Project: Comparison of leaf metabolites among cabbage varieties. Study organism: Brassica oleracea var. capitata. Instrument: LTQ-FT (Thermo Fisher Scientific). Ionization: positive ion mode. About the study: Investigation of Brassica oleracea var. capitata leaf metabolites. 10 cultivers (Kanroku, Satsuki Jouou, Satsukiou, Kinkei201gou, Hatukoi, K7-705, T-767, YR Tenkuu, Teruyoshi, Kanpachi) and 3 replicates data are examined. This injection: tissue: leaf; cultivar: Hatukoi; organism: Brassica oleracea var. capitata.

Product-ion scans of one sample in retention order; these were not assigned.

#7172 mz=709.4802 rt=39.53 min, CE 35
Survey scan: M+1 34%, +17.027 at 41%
597.384 / 100

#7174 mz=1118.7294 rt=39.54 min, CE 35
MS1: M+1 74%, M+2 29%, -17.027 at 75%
763.765 / 14, 837.047 / 100, 878.122 / 45, 892.421 / 33, 970.901 / 33, 1008.425 / 91, 1100.607 / 79

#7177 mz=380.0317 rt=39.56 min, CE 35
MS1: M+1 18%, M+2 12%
311.943 / 100

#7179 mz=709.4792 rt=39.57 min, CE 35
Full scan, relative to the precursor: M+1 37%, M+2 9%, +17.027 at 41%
597.446 / 100

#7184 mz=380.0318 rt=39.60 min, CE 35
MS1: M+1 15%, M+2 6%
311.933 / 100

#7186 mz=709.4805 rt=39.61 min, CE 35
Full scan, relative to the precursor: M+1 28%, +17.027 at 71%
596.833 / 10, 597.468 / 100, 691.315 / 5

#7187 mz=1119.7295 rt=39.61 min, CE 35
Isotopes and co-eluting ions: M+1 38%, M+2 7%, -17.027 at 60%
625.415 / 70, 704.158 / 14, 768.483 / 19, 776.480 / 41, 836.785 / 70, 906.803 / 11, 930.824 / 24, 956.990 / 39, 1091.976 / 100

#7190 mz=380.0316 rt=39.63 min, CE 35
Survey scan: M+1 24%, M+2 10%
311.926 / 100

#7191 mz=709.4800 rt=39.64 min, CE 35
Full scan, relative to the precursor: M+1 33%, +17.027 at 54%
597.436 / 100, 691.311 / 4

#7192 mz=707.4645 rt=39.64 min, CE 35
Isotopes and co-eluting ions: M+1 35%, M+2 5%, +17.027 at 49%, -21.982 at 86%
577.553 / 6, 594.918 / 5, 595.541 / 100, 613.405 / 9

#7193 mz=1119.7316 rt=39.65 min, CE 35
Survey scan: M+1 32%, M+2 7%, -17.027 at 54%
605.279 / 99, 653.329 / 19, 708.359 / 29, 725.324 / 33, 746.201 / 33, 798.464 / 59, 821.597 / 80, 1009.445 / 33, 1092.337 / 48, 1101.629 / 100

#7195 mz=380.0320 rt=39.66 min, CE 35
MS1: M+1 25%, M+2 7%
311.957 / 100
